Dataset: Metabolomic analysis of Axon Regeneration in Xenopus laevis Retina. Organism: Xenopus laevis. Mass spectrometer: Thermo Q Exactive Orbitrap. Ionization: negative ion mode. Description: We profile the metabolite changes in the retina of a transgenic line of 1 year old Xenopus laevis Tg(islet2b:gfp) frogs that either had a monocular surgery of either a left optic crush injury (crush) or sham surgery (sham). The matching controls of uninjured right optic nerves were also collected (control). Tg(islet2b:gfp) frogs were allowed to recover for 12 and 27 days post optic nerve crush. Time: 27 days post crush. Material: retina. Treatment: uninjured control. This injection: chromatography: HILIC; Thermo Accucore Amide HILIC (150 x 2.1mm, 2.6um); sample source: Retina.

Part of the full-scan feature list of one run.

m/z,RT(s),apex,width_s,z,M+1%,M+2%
159.8687,756,4.0e4,4,-,-,-
307.9609,756,4.0e4,4,-,-,-
209.8335,756,3.9e4,4,-,-,-
236.0959,756,3.7e4,13,-,-,-
194.9882,756,3.7e4,7,-,-,-
153.9913,756,3.6e4,12,-,-,-
92.9268,756,3.5e4,7,-,-,-
421.2270,756,3.5e4,13,1,35,-
177.8442,756,3.5e4,4,-,-,-
218.8169,756,3.4e4,4,-,-,-
206.0125,756,3.2e4,10,-,-,-
270.0654,756,3.2e4,7,-,-,-
336.0781,756,3.2e4,5,-,-,-
125.8992,756,3.1e4,4,-,-,-
221.8003,756,3.0e4,5,-,-,-
248.9606,756,3.0e4,5,-,-,-
179.8413,756,2.9e4,7,-,-,-
94.9893,756,2.9e4,4,-,-,-
284.0811,756,2.9e4,4,-,-,-
220.8140,756,2.8e4,4,-,-,-
178.8798,756,2.8e4,5,-,-,-
174.9554,756,2.8e4,6,-,-,-
159.8444,756,2.6e4,6,-,-,-
223.7984,756,2.6e4,4,-,-,-
125.8981,756,2.5e4,4,-,-,-
170.8702,756,2.4e4,5,-,-,-
118.0036,756,2.4e4,21,-,-,-
119.9460,756,2.4e4,6,-,-,-
445.6759,756,2.2e4,7,-,-,-
209.0614,756,2.1e4,7,-,-,-
344.9793,756,2.1e4,20,-,-,-
294.9824,756,2.0e4,9,-,-,-
469.7130,756,2.0e4,6,-,-,-
178.9767,756,2.0e4,8,-,-,-
262.9762,756,1.9e4,5,-,-,-
325.1845,756,1.9e4,9,1,25,-
328.1282,756,1.8e4,7,-,-,-
224.8033,756,1.8e4,4,-,-,-
140.9118,756,1.8e4,7,-,-,-
249.0993,756,1.8e4,4,-,-,-
300.0315,756,1.7e4,8,-,-,-
144.9909,756,1.7e4,19,-,-,-
217.8598,756,1.6e4,5,-,-,-
168.9886,756,1.6e4,9,-,-,-
224.0771,756,1.6e4,10,-,-,-
241.7579,756,1.6e4,4,-,-,-
128.9319,756,1.6e4,10,-,-,-
127.8963,756,1.5e4,5,-,-,-
300.0933,756,1.5e4,4,-,-,-
164.8992,756,1.5e4,8,-,-,-
594.3225,756,1.5e4,12,1,30,-
238.0930,756,1.5e4,7,-,-,-
298.9432,756,1.4e4,8,-,-,-
180.8780,756,1.4e4,4,-,-,-
142.8957,756,1.4e4,8,-,-,-
225.7956,756,1.4e4,4,-,-,-
498.2801,756,1.4e4,10,1,23,-
486.0686,756,1.4e4,5,-,-,-
189.9310,756,1.4e4,5,-,-,-
170.9436,756,1.4e4,6,-,-,-
352.0730,756,1.3e4,8,-,-,-
248.9733,756,1.3e4,21,-,-,-
243.7552,756,1.2e4,4,-,-,-
263.1152,756,1.2e4,4,-,-,-
178.8148,756,1.2e4,5,-,-,-
181.8383,756,1.2e4,9,-,-,-
429.1451,756,1.2e4,7,-,-,-
277.1308,756,1.2e4,8,-,-,-
88.0028,756,1.2e4,5,-,-,-
252.1088,756,1.2e4,12,-,-,-
142.9089,756,1.2e4,9,-,-,-
165.0004,756,1.1e4,6,-,-,-
311.1689,756,1.1e4,12,-,-,-
126.9040,756,1.0e4,6,-,-,-
518.0748,756,1.0e4,4,-,-,-
222.8112,756,1.0e4,4,-,-,-
258.9849,756,1.0e4,8,-,-,-
131.9892,756,1.0e4,13,-,-,-
512.2955,756,9.9e3,6,1,22,-
413.6507,756,9.8e3,5,-,-,-
409.1920,756,9.6e3,4,-,-,-
257.0465,756,9.5e3,9,-,-,-
321.1030,756,9.4e3,7,-,-,-
129.9748,756,9.4e3,7,-,-,-
146.9074,756,9.3e3,6,-,-,-
161.8491,756,9.1e3,5,-,-,-
226.8013,756,9.0e3,6,-,-,-
335.9986,756,9.0e3,8,-,-,-
339.2000,756,9.0e3,13,-,-,-
179.9022,756,8.9e3,13,-,-,-
368.0842,756,8.9e3,9,-,-,-
436.0717,756,8.9e3,5,-,-,-
337.9958,756,8.6e3,6,-,-,-
115.0026,756,8.6e3,7,-,-,-
318.0874,756,8.4e3,4,-,-,-
272.0625,756,8.4e3,5,-,-,-
395.1758,756,8.3e3,8,-,-,-
362.9700,756,8.3e3,12,-,-,-
243.0097,756,8.2e3,9,-,-,-
150.9407,756,8.0e3,6,-,-,-
239.7604,756,8.0e3,7,-,-,-
418.0811,758,1.3e4,18,1,31,-
265.1481,759,1.5e4,14,-,-,-
68.9944,759,1.4e4,13,-,-,-
214.1346,760,1.5e5,10,1,15,-
186.1031,760,1.3e5,8,1,16,-
200.1189,760,1.3e5,8,1,11,-
391.1893,760,8.0e4,10,1,25,-
105.0182,760,7.3e4,4,-,-,-
173.0844,760,7.1e4,10,1,12,-
211.0647,760,5.6e4,10,-,-,-
148.0065,760,4.8e4,8,-,-,-
82.9706,760,4.8e4,4,-,-,-
250.1117,760,4.5e4,9,1,16,-
345.1836,760,4.3e4,10,1,29,-
231.0709,760,4.3e4,7,-,-,-
228.9939,760,3.3e4,13,-,-,-
188.8970,760,3.2e4,3,-,-,-
260.1407,760,2.8e4,10,-,-,-
167.8360,760,2.8e4,4,-,-,-
197.8120,760,2.7e4,13,-,-,-
166.9148,760,2.6e4,5,-,-,-
110.9989,760,2.6e4,13,-,-,-
246.1248,760,2.3e4,7,-,-,-
182.9880,760,2.2e4,12,-,-,-
293.0895,760,2.2e4,6,-,-,-
197.8024,760,2.0e4,13,-,-,-
126.9349,760,1.9e4,13,-,-,-
169.8328,760,1.9e4,5,-,-,-
438.2436,760,1.8e4,8,-,-,-
190.8940,760,1.8e4,4,-,-,-
153.8677,760,1.7e4,4,-,-,-
423.2074,760,1.7e4,10,-,-,-
168.9119,760,1.7e4,3,-,-,-
144.9226,760,1.6e4,3,-,-,-
135.0190,760,1.6e4,13,-,-,-
121.0033,760,1.5e4,20,-,-,-
158.8458,760,1.2e4,4,-,-,-
182.0219,760,1.2e4,9,-,-,-
242.0018,760,1.1e4,4,-,-,-
155.8648,760,1.1e4,4,-,-,-
211.9729,760,1.1e4,4,-,-,-
195.8165,760,9.7e3,9,-,-,-
167.9310,760,9.5e3,9,-,-,-
419.2205,760,9.4e3,6,-,-,-
131.0353,760,9.1e3,3,-,-,-
219.0903,760,8.8e3,12,-,-,-
230.0072,760,8.6e3,4,-,-,-
424.2108,760,8.2e3,8,-,-,-
134.8650,761,7.1e4,17,-,-,-
134.8638,764,9.7e4,4,-,-,-
164.8353,764,3.9e4,14,-,-,-
82.9706,764,3.3e4,13,-,-,-
138.8591,764,8.9e3,13,-,-,-
158.8458,764,8.8e3,12,-,-,-
194.9881,767,1.2e4,10,-,-,-
82.9529,769,2.5e5,15,-,-,-
162.8382,769,1.2e5,14,-,-,-
160.8412,769,1.1e5,12,-,-,-
105.0182,769,7.5e4,6,-,-,-
196.8109,769,4.2e4,5,1,22,-
136.8621,769,3.6e4,8,-,-,-
197.8121,769,1.6e4,7,-,-,-
156.0556,769,8.5e3,6,-,-,-
135.9700,770,1.3e4,14,-,-,-
197.8036,770,1.1e4,7,-,-,-
80.9736,773,7.4e4,3,-,-,-
188.8969,773,2.1e4,8,-,-,-
134.8936,773,1.6e4,7,-,-,-
190.8940,773,1.4e4,9,-,-,-
256.9194,774,9.2e3,9,-,-,-
82.9528,775,7.0e4,4,-,-,-
188.8969,777,1.3e4,4,-,-,-
160.8412,782,1.8e5,4,-,-,-
82.9528,782,9.0e4,5,-,-,-
132.8668,782,8.3e4,4,-,-,-
105.0181,782,6.1e4,3,-,-,-
134.8639,782,5.1e4,4,-,-,-
84.9499,782,2.9e4,5,-,-,-
207.8363,782,1.8e4,6,-,-,-
92.0058,782,1.6e4,4,-,-,-
221.8521,782,1.5e4,5,-,-,-
92.9268,782,1.1e4,5,-,-,-
158.8459,782,1.0e4,5,-,-,-
187.8604,782,8.9e3,4,-,-,-
93.0067,782,8.3e3,4,-,-,-
199.8045,783,2.2e5,5,-,-,-
162.8383,783,1.8e5,5,-,-,-
257.8193,783,5.6e4,5,-,-,-
255.8222,783,5.6e4,4,-,-,-
164.8353,783,5.1e4,4,-,-,-
134.8648,783,3.2e4,4,-,-,-
193.8150,783,2.1e4,5,-,-,-
136.8621,783,2.1e4,5,-,-,-
219.8550,783,1.9e4,5,-,-,-
127.0002,783,1.8e4,4,-,-,-
259.8163,783,1.8e4,5,-,-,-
205.8392,783,1.8e4,5,-,-,-
441.6814,783,1.3e4,5,-,-,-
161.8414,783,1.3e4,5,-,-,-
439.6845,783,1.2e4,5,-,-,-
128.9585,783,1.1e4,5,-,-,-
248.9605,783,9.2e3,5,-,-,-
159.8443,783,9.0e3,5,-,-,-
136.8609,783,8.6e3,5,-,-,-
119.0339,783,8.4e3,5,-,-,-
123.9010,783,8.2e3,6,-,-,-
162.8387,786,2.0e4,8,-,-,-
91.0024,787,2.6e5,6,-,-,-
162.8383,790,1.7e5,4,-,-,-
160.8412,790,1.7e5,3,-,-,-
257.8193,790,1.3e5,4,-,-,-
255.8222,790,1.3e5,4,-,-,-
82.9529,790,1.2e5,3,-,-,-
201.8016,790,1.1e5,4,-,-,-
256.0496,790,9.6e4,9,1,9,33
134.8639,790,7.5e4,9,-,-,-
193.8150,790,5.3e4,4,-,-,-
134.8648,790,5.2e4,6,-,-,-
164.8353,790,4.6e4,4,-,-,-
259.8164,790,4.4e4,5,-,-,-
219.8550,790,4.2e4,4,-,-,-
221.8521,790,4.2e4,4,-,-,-
207.8363,790,3.4e4,4,-,-,-
136.8621,790,3.3e4,9,-,-,-
205.8392,790,2.9e4,4,-,-,-
441.6814,790,2.6e4,6,-,-,-
161.8414,790,2.5e4,5,-,-,-
439.6845,790,2.4e4,6,-,-,-
92.0058,790,2.1e4,4,-,-,-
159.8443,790,2.0e4,4,-,-,-
381.1603,790,1.9e4,9,-,-,-
123.9010,790,1.9e4,5,-,-,-
443.6785,790,1.8e4,9,-,-,-
127.0002,790,1.7e4,5,-,-,-
286.0812,790,1.4e4,9,-,-,-
209.8334,790,1.3e4,5,-,-,-
128.9585,790,1.3e4,6,-,-,-
164.8386,790,1.3e4,6,-,-,-
136.8609,790,1.3e4,9,-,-,-
223.8492,790,1.2e4,4,-,-,-
186.1031,790,1.2e4,9,-,-,-
158.8459,790,1.2e4,4,-,-,-
214.1346,790,1.1e4,8,-,-,-
437.6876,790,1.1e4,8,-,-,-
140.9118,790,1.0e4,9,-,-,-
200.1188,790,1.0e4,9,-,-,-
163.8385,790,9.8e3,4,-,-,-
248.9605,790,9.1e3,9,-,-,-
119.9459,790,8.9e3,9,-,-,-
203.7986,790,8.2e3,5,-,-,-
142.9089,790,8.1e3,4,-,-,-
94.9238,790,8.0e3,5,-,-,-
188.8969,791,9.0e3,5,-,-,-
82.9528,794,1.1e5,7,-,-,-
160.8412,794,7.1e4,5,-,-,-
84.9499,794,3.8e4,5,-,-,-
82.9706,794,3.1e4,4,-,-,-
219.8550,794,1.9e4,5,-,-,-
259.8163,794,1.7e4,6,-,-,-
102.9556,794,1.2e4,5,-,-,-
162.8382,795,7.5e4,3,-,-,-
173.0906,795,5.6e4,9,1,5,-
162.8383,800,8.9e4,5,-,-,-
160.8412,800,8.9e4,4,-,-,-
235.0835,800,3.8e4,4,-,-,-
219.8550,800,3.4e4,4,-,-,-
161.8414,800,2.1e4,5,-,-,-
102.9556,800,1.2e4,3,-,-,-
105.0181,802,1.2e5,4,1,5,-
132.8668,802,7.8e4,8,-,-,-
255.8222,802,7.0e4,5,-,-,-
257.8193,802,6.8e4,5,-,-,-
134.8639,802,5.4e4,6,-,-,-
164.8353,802,2.7e4,5,-,-,-
259.8164,802,2.5e4,5,-,-,-
180.9724,802,2.0e4,3,-,-,-
92.9268,802,2.0e4,4,-,-,-
119.0339,802,2.0e4,4,-,-,-
159.8443,802,1.7e4,4,-,-,-
127.0002,802,1.5e4,5,-,-,-
441.6814,802,1.4e4,5,-,-,-
94.9238,802,1.2e4,4,-,-,-
439.6845,802,1.2e4,5,-,-,-
164.8387,802,1.0e4,5,-,-,-
94.9893,802,1.0e4,4,-,-,-
107.9927,802,9.2e3,8,-,-,-
248.9605,802,8.5e3,4,-,-,-
186.1030,805,2.0e4,3,-,-,-
136.8906,805,8.4e3,9,-,-,-
135.9700,806,1.2e4,9,-,-,-
197.8019,806,9.9e3,13,-,-,-
167.8359,806,9.7e3,8,-,-,-
156.0558,806,9.0e3,4,-,-,-
80.9736,807,1.0e5,5,-,-,-
182.9879,807,1.0e4,5,-,-,-
84.9499,808,5.5e4,10,-,-,-
150.8885,808,9.9e3,6,-,-,-
172.0827,809,1.2e4,14,-,-,-
178.9767,809,9.9e3,21,-,-,-
132.8669,810,1.4e5,9,-,-,-
134.8639,810,8.8e4,7,-,-,-
200.1189,810,8.7e4,10,-,-,-
160.8411,810,7.8e4,14,-,-,-
144.9226,810,7.2e4,4,-,-,-
134.8649,810,5.8e4,8,-,-,-
158.9902,810,4.6e4,21,-,-,-
222.0801,810,4.2e4,17,-,-,-
205.8393,810,3.8e4,7,-,-,-
421.2270,810,2.9e4,13,1,20,-
162.9816,810,2.8e4,21,1,10,-
188.8969,810,2.4e4,4,-,-,-
128.9586,810,2.3e4,4,-,-,-
209.0613,810,2.2e4,10,-,-,-
206.0125,810,1.8e4,20,-,-,-
182.9880,810,1.8e4,16,-,-,-
260.1406,810,1.8e4,9,1,19,-
232.1090,810,1.8e4,12,1,17,-
180.9725,810,1.6e4,6,-,-,-
182.0220,810,1.6e4,7,-,-,-
224.0771,810,1.6e4,10,-,-,-
195.8055,810,1.5e4,10,-,-,-
135.8938,810,1.4e4,5,-,-,-
127.0002,810,1.4e4,7,-,-,-
126.9349,810,1.4e4,19,-,-,-
187.1065,810,1.3e4,10,-,-,-
209.8334,810,1.3e4,7,-,-,-
162.9020,810,1.3e4,17,-,-,-
280.0703,810,1.2e4,6,-,-,-
189.9206,810,1.2e4,8,-,-,-
594.3225,810,1.2e4,13,1,27,-
208.0591,810,1.2e4,10,-,-,-
121.0033,810,1.2e4,20,1,11,-
265.1481,810,1.1e4,14,-,-,-
210.0710,810,1.1e4,8,-,-,-
325.1845,810,1.0e4,13,-,-,-
171.8598,810,1.0e4,7,-,-,-
144.9909,810,9.8e3,20,-,-,-
344.9793,810,9.6e3,21,-,-,-
119.9459,810,9.5e3,8,-,-,-
128.9319,810,9.4e3,12,-,-,-
145.9227,810,9.4e3,10,-,-,-
220.8141,810,9.2e3,9,-,-,-
131.9892,810,9.1e3,10,-,-,-
395.1760,810,8.8e3,8,1,26,-
179.8410,810,8.7e3,5,-,-,-
138.8592,810,8.3e3,7,-,-,-
262.9762,810,8.3e3,14,-,-,-
300.0314,810,8.1e3,10,-,-,-
80.9736,811,1.8e5,8,1,2,38
221.8522,811,5.7e4,7,-,-,-
219.8551,811,5.6e4,7,-,-,-
212.9788,811,3.7e4,21,1,6,-
105.9593,811,2.3e4,20,-,-,-
223.8493,811,1.8e4,7,-,-,-
94.9893,811,1.7e4,5,-,-,-
119.0339,811,1.7e4,5,-,-,-
336.0781,811,1.4e4,10,-,-,-
298.9432,811,1.1e4,17,-,-,-
418.0811,811,9.0e3,17,-,-,-
105.0182,812,1.2e5,5,1,4,-
92.0058,812,3.8e4,7,-,-,-
244.9854,812,2.9e4,21,1,10,-
153.9913,812,2.5e4,16,-,-,-
386.0749,812,1.7e4,17,1,14,-
107.9927,812,1.5e4,8,-,-,-
92.9268,812,1.3e4,5,-,-,-
194.9881,812,1.1e4,14,-,-,-
94.9239,812,8.1e3,5,-,-,-
286.0812,813,2.5e5,17,1,11,-
235.0835,813,2.5e5,10,1,10,-
381.1604,813,1.9e5,7,1,21,31
193.8151,813,1.5e5,10,-,-,-
134.8937,813,1.5e5,9,-,-,-
214.1346,813,1.1e5,10,1,13,-
162.8382,813,7.9e4,7,1,6,27
219.0966,813,6.9e4,8,-,-,-
144.9225,813,6.2e4,4,-,-,-
173.0844,813,4.8e4,10,-,-,-
250.1117,813,4.7e4,10,-,-,-
391.1893,813,4.4e4,8,1,22,-
136.8621,813,3.7e4,9,-,-,-
123.9010,813,3.6e4,7,-,-,-
236.0959,813,3.5e4,10,1,12,35
207.8364,813,3.4e4,8,-,-,-
255.8222,813,3.3e4,6,-,-,-
257.8193,813,3.3e4,6,-,-,-
153.8677,813,3.2e4,10,-,-,-
231.0708,813,3.0e4,10,1,11,-
228.9939,813,2.9e4,20,-,-,-
148.0065,813,2.9e4,16,-,-,-
167.8360,813,2.7e4,7,-,-,-
345.1836,813,2.6e4,8,1,16,-
116.9274,813,2.5e4,10,-,-,-
298.0966,813,2.2e4,17,1,12,23
166.9148,813,2.1e4,9,-,-,-
115.9196,813,2.1e4,9,-,-,-
156.0558,813,2.0e4,10,1,12,-
110.9989,813,2.0e4,17,-,-,-
190.8940,813,2.0e4,17,-,-,-
